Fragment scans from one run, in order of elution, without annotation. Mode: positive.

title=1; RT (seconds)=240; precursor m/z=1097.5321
ProductMz,norm. int.
1097.5306,8
902.3927,27
886.3732,8
885.3653,100
807.3162,3
767.2826,3
391.2843,3
END

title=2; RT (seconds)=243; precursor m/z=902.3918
ProductMz,norm. int.
902.3901,12
888.0157,4
887.7621,7
887.5385,9
887.3225,10
887.0855,9
886.8849,3
886.6149,6
885.3635,100
882.5394,3
807.3173,13
767.2861,15
729.2723,3
689.2402,7
649.2090,6
571.1633,2
END

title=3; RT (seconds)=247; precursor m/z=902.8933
ProductMz,norm. int.
902.8934,2
886.3664,76
885.3633,100
808.3184,3
807.3175,7
768.2875,4
767.2856,9
689.2383,4
649.2041,3
END

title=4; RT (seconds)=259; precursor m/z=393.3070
ProductMz,norm. int.
376.2521,9
281.1625,9
280.1605,6
263.1615,3
169.0386,8
168.0370,11
167.0327,9
151.0285,63
150.0271,99
149.0239,100
123.0322,3
122.0327,3
121.0270,3
113.1317,2
72.0940,3
71.0890,5
57.0734,4
END

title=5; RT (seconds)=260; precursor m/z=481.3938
ProductMz,norm. int.
481.3933,100
440.3148,10
421.2976,3
256.9977,19
132.1367,11
100.1139,3
89.1165,41
88.1126,56
END

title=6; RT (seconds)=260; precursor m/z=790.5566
ProductMz,norm. int.
790.5543,100
773.5624,2
772.5413,49
770.0595,1
756.5407,30
754.5320,3
754.5138,1
702.4745,4
649.4980,1
605.5354,3
400.3712,1
184.0721,36
124.9975,1
END

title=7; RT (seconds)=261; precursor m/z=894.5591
ProductMz,norm. int.
894.5580,100
876.5464,41
504.4556,4
503.4551,2
184.0719,12
END

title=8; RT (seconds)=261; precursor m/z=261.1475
ProductMz,norm. int.
244.1597,7
244.0902,5
243.1727,7
226.1479,56
201.0628,13
200.0601,13
160.0370,28
160.0054,9
159.9947,6
159.0303,19
158.9961,14
143.0323,6
141.0555,3
141.0413,22
141.0164,4
141.0062,16
140.0134,6
139.9996,12
123.0838,3
99.9798,36
98.9760,100
END

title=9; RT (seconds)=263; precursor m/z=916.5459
ProductMz,norm. int.
916.5460,63
899.3802,100
857.4708,11
821.3335,3
781.3035,5
733.4774,8
END

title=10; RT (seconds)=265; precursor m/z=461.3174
ProductMz,norm. int.
461.3186,100
443.3597,7
443.3422,4
440.2907,2
430.2615,6
425.3421,4
412.2515,5
412.2311,2
401.2430,3
397.1498,3
378.2040,2
374.2290,3
237.1339,1
184.0726,64
180.1010,2
177.0542,5
175.1082,2
149.0606,4
143.0834,2
125.0001,4
86.0951,3
59.0697,1
END

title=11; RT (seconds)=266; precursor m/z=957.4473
ProductMz,norm. int.
957.4336,100
899.5847,88
898.5986,2
898.5729,6
881.5632,2
839.5515,2
781.5281,2
780.5175,3
697.5080,3
185.0747,2
184.0732,6
59.0643,2
END

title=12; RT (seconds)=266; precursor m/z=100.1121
ProductMz,norm. int.
100.1143,94
83.0870,76
59.0631,3
58.0657,3
55.0572,100
53.0398,2
END

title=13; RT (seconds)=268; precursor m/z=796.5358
ProductMz,norm. int.
778.5037,71
762.5018,99
760.4915,30
720.4572,87
680.4210,17
655.5068,3
655.4839,8
637.4797,85
635.4476,3
621.4846,100
619.4739,27
611.4629,5
597.4485,40
557.4290,3
482.2224,7
436.2722,3
368.2598,4
367.2788,4
365.2514,4
328.2291,3
313.2738,19
184.0722,13
END

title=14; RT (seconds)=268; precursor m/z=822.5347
ProductMz,norm. int.
804.5506,100
681.5088,5
663.4921,3
184.0728,26
END

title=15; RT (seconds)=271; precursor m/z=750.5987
ProductMz,norm. int.
732.5315,5
732.4841,7
715.4848,4
609.4650,5
547.3396,3
413.2617,100
391.2812,22
360.3186,5
341.3027,7
338.3362,2
301.1428,2
184.0725,17
149.0220,6
END

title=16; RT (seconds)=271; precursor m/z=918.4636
ProductMz,norm. int.
918.4585,100
831.4294,17
733.4710,1
695.5084,2
503.1842,42
262.0507,1
223.9723,1
END

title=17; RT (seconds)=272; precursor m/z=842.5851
ProductMz,norm. int.
842.5797,100
824.5740,22
808.5609,2
806.5392,1
790.5302,1
784.4949,1
783.4572,1
701.5313,1
683.5135,1
659.4700,1
185.0745,1
184.0732,13
END

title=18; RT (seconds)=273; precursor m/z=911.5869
ProductMz,norm. int.
903.4937,11
893.5458,87
877.5491,29
876.5371,5
875.5455,15
719.4066,7
705.3907,17
695.4967,10
667.3818,7
666.3797,5
503.1875,9
185.0751,9
184.0730,100
END

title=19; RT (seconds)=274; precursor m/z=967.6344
ProductMz,norm. int.
950.5686,4
949.6049,3
949.5209,10
909.6059,4
880.5110,100
868.5988,3
868.5239,2
866.5897,5
866.5596,3
696.5026,4
695.4996,85
184.0725,6
88.1119,4
END

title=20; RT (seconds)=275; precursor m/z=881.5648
ProductMz,norm. int.
696.5044,100
695.5024,16
END

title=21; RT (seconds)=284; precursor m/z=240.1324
ProductMz,norm. int.
240.1353,100
223.1496,12
223.1114,12
223.0948,9
198.1596,10
198.1228,3
198.0879,20
195.1294,2
195.1168,5
180.9776,2
177.1249,2
164.0735,9
156.0767,10
156.0476,4
149.0218,6
133.0839,5
127.0875,60
114.0346,5
89.0616,3
85.0416,22
73.0369,3
59.0536,3
END

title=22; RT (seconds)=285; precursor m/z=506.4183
ProductMz,norm. int.
506.4182,62
504.8676,3
433.3863,47
432.3783,8
367.3372,9
366.3365,6
124.1191,4
123.1174,8
88.1137,100
88.0808,3
END

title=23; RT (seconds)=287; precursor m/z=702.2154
ProductMz,norm. int.
702.2156,100
667.1732,19
519.1315,5
445.1164,32
429.0876,48
371.1246,3
371.0974,41
355.0717,52
341.0129,27
315.0985,2
297.0755,3
281.0522,18
266.9989,17
223.0625,12
207.0330,4
185.0734,4
184.0773,9
149.0446,3
147.0655,4
73.0520,2
END

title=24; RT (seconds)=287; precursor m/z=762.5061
ProductMz,norm. int.
762.5001,100
744.5452,1
744.4871,6
704.4683,4
701.4615,1
621.5148,2
621.4816,15
587.4864,1
577.5146,1
573.4775,7
522.2673,1
413.2635,1
399.2533,9
391.2890,1
364.2630,1
313.2711,1
307.2031,1
279.2708,1
266.2847,1
223.1455,1
184.0725,8
117.0734,1
END

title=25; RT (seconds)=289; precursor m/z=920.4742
ProductMz,norm. int.
920.4689,98
903.5739,2
885.5433,3
874.5624,3
862.5538,3
861.4916,8
833.4383,39
691.4873,3
656.3818,2
643.5156,2
625.5229,4
597.3117,3
505.2001,100
504.1852,5
503.1911,10
END

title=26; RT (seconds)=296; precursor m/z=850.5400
ProductMz,norm. int.
850.5515,100
847.8608,1
832.5809,26
792.5723,5
791.4553,1
709.4747,1
665.5112,15
647.4986,1
592.3336,1
526.3124,1
341.3051,1
184.0737,9
END

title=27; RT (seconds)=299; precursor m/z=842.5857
ProductMz,norm. int.
842.5836,100
824.5726,17
824.5059,1
808.5816,3
806.5596,1
784.5722,1
783.4498,1
702.4653,1
701.5416,1
659.4608,1
220.0368,1
184.0731,13
END

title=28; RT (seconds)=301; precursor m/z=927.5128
ProductMz,norm. int.
910.5567,29
909.6473,3
909.5967,7
891.5786,3
883.5096,3
869.6033,23
869.5530,4
859.4592,17
851.5631,5
840.4968,3
840.4518,5
735.3553,4
723.5715,4
723.5382,26
723.5139,18
697.5143,4
651.5209,9
650.5198,100
649.5223,22
624.5133,4
531.2130,40
184.0730,11
END

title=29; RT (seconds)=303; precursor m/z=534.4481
ProductMz,norm. int.
534.4506,100
517.2313,11
474.2660,7
461.4313,2
451.2436,6
439.1246,24
427.0966,13
409.0881,5
397.0459,20
369.0048,2
366.2175,4
184.0739,6
155.0721,3
144.1773,2
144.1170,8
143.1211,5
102.1290,67
101.1161,3
100.1148,8
88.1244,2
88.1157,9
59.0680,4
END

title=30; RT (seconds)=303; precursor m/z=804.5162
ProductMz,norm. int.
804.5222,100
801.9286,1
786.5844,2
786.5345,1
786.5055,2
786.4799,1
768.4857,1
761.4919,1
761.4617,2
746.5138,1
744.4742,1
716.4276,1
663.4950,7
645.5050,1
619.5257,1
538.2657,1
427.2827,1
414.2676,14
413.2669,16
339.2875,1
184.0732,3
END

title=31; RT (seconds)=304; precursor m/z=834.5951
ProductMz,norm. int.
834.5930,100
831.9256,1
831.8785,1
816.6021,1
816.5742,1
816.5291,1
776.5740,3
776.5273,9
693.4841,5
649.5178,26
623.5051,1
492.4855,1
341.3040,1
185.0748,1
184.0725,13
END

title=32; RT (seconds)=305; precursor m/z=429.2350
ProductMz,norm. int.
429.2373,100
383.3337,28
263.0768,5
191.1103,4
166.1317,2
165.0854,4
102.1331,8
89.1153,4
59.0609,2
END

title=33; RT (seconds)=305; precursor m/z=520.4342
ProductMz,norm. int.
520.4371,93
485.3095,4
447.4017,19
446.4044,7
123.1181,4
102.1311,9
88.1136,100
88.0776,4
END

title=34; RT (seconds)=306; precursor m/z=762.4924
ProductMz,norm. int.
762.4969,100
760.1531,1
745.4690,1
744.5394,1
744.5012,2
744.4637,1
719.4829,1
701.4512,1
669.4456,2
629.4222,1
621.4879,8
577.5250,1
577.4985,1
576.5051,1
413.2642,1
399.2509,3
385.2700,4
372.3283,1
223.1189,1
185.0757,1
184.0730,14
88.1123,2
END

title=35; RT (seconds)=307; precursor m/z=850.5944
ProductMz,norm. int.
850.5884,74
832.5809,100
184.0728,19
END

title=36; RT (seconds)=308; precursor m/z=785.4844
ProductMz,norm. int.
767.5480,2
727.5009,2
644.4799,16
600.5038,100
599.5042,14
314.2769,5
313.2718,7
END

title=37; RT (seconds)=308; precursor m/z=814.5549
ProductMz,norm. int.
814.5524,100
797.5242,4
796.5490,11
780.5588,5
780.5256,1
778.5338,2
755.4078,1
743.4422,1
697.5004,1
673.4919,1
648.4465,1
648.4103,1
629.5585,2
625.5099,34
624.5082,6
623.4966,5
608.4017,1
314.2720,1
192.0042,2
184.0729,14
END

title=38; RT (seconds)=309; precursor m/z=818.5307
ProductMz,norm. int.
818.5396,100
800.5773,16
784.5850,10
782.5776,2
782.5513,1
760.5784,2
718.5157,1
646.4861,2
623.4974,29
508.3065,1
490.3050,1
184.0718,10
END

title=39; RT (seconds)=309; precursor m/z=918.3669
ProductMz,norm. int.
918.3693,12
901.3430,100
831.4290,4
823.3058,4
783.2457,5
503.1786,3
END

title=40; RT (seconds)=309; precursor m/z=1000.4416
ProductMz,norm. int.
1000.4474,100
982.5632,2
965.5973,1
942.6191,3
942.5941,6
940.5110,2
916.5285,6
901.4006,3
901.3478,5
901.3139,2
697.4892,2
696.5074,7
518.4790,3
184.0663,2
100.1168,2
END

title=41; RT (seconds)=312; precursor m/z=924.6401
ProductMz,norm. int.
906.6039,2
906.5687,2
866.5836,100
848.5770,34
837.4562,2
832.5827,14
830.5609,3
184.0729,18
END

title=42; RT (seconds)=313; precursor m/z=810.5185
ProductMz,norm. int.
810.5199,100
793.4786,4
792.5519,7
695.5023,9
669.4855,26
651.5333,2
625.5178,78
624.5065,6
385.2733,2
339.2895,5
END

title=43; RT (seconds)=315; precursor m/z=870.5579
ProductMz,norm. int.
870.5605,100
867.7948,1
852.5940,4
836.5919,1
834.5866,1
811.4847,18
810.4752,1
810.4485,1
687.4920,13
580.3578,1
184.0731,3
END

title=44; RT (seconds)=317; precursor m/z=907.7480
ProductMz,norm. int.
907.7394,3
849.5799,42
848.5695,2
820.5932,2
820.5423,4
722.5079,2
517.4700,100
444.3824,2
184.0742,4
END

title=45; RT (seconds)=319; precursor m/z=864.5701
ProductMz,norm. int.
864.5670,100
861.7816,1
846.5574,11
830.5676,4
828.5438,2
806.5553,4
805.4930,2
804.5510,9
777.4238,1
776.4777,1
717.4005,1
681.5151,1
675.5216,1
665.5087,1
184.0729,14
END

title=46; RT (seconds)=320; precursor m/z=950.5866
ProductMz,norm. int.
950.5850,87
932.5736,4
836.5175,59
695.4988,100
534.2319,2
END

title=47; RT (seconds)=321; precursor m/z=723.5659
ProductMz,norm. int.
664.4655,100
540.4721,64
END

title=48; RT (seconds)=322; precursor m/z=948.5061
ProductMz,norm. int.
948.5020,100
930.6071,1
930.5776,1
913.6199,1
888.5181,1
861.4657,14
834.5118,1
533.2309,41
503.1808,1
184.0716,1
END

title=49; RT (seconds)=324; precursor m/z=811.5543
ProductMz,norm. int.
696.5029,2
670.4885,100
669.4835,9
626.5206,34
625.5160,6
386.2766,4
385.2717,3
END

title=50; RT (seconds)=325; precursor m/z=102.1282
ProductMz,norm. int.
102.1297,100
60.0844,34
60.0480,45
58.0688,2
END

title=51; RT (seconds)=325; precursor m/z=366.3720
ProductMz,norm. int.
366.3759,28
349.3611,9
349.3431,8
349.2959,7
348.2004,3
331.2596,5
325.1804,3
324.1905,10
284.3042,6
282.1832,5
279.1859,3
279.0923,100
240.1620,2
237.1476,3
223.1262,3
223.1017,6
222.1265,7
201.0430,12
198.1311,3
181.0584,5
100.1123,3
88.1140,60
END

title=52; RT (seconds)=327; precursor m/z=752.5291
ProductMz,norm. int.
752.5215,68
735.4966,12
623.5013,100
563.5022,2
407.2574,2
313.2718,5
184.0738,2
END

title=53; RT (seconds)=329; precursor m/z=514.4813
ProductMz,norm. int.
514.4836,100
454.3969,4
413.2615,40
212.2330,9
88.1139,95
END

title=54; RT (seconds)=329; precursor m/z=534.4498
ProductMz,norm. int.
534.4519,100
517.3320,5
517.2485,2
461.4179,21
460.4008,5
439.1215,5
397.0496,6
395.3569,4
383.0509,4
369.3193,4
144.1117,6
143.1160,3
123.1129,4
88.1137,98
END

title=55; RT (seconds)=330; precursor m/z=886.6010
ProductMz,norm. int.
878.5674,4
828.5493,20
827.4752,5
701.5455,100
184.0722,3
END

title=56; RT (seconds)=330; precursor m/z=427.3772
ProductMz,norm. int.
427.3725,100
410.3966,15
369.2422,5
324.3288,4
315.2682,8
315.2483,9
297.2414,24
203.1246,9
185.1188,77
175.1129,4
149.0944,3
139.1101,19
121.1036,5
101.1191,3
100.1171,3
71.0833,2
69.0700,2
57.0720,2
END

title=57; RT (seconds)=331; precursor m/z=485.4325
ProductMz,norm. int.
485.4305,100
467.3349,7
88.1132,6
59.0729,8
59.0624,27
END

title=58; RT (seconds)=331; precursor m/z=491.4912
ProductMz,norm. int.
491.4898,100
489.9755,5
474.4973,2
474.4620,4
431.3808,2
418.4207,2
418.4041,7
392.2977,2
335.3284,3
149.0222,4
123.1180,2
101.1153,26
101.0728,3
100.1130,75
83.0868,5
55.0575,2
END

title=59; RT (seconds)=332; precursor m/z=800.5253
ProductMz,norm. int.
800.5199,100
782.5687,1
782.5353,1
782.5098,1
766.5369,1
741.4434,11
740.5205,13
705.5227,1
659.5056,1
641.4949,1
625.5190,2
617.4535,11
615.5179,1
599.4984,8
595.4631,1
393.2939,1
392.2865,2
391.2837,1
361.2778,1
341.3001,1
184.0744,3
149.0241,1
END

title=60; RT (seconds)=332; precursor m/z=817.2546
ProductMz,norm. int.
800.5629,6
782.5706,6
758.4495,6
758.4164,22
737.4898,6
730.5189,33
628.5491,98
628.5265,47
627.5236,30
517.4640,18
325.2165,4
185.0961,6
184.0960,8
184.0722,100
124.9984,9
END

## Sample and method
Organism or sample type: Mus musculus
Study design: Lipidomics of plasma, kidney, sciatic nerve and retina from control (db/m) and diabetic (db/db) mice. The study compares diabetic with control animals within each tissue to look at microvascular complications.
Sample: material: retina; health: diabetic; genotype: db/db; enos background: +/+
Data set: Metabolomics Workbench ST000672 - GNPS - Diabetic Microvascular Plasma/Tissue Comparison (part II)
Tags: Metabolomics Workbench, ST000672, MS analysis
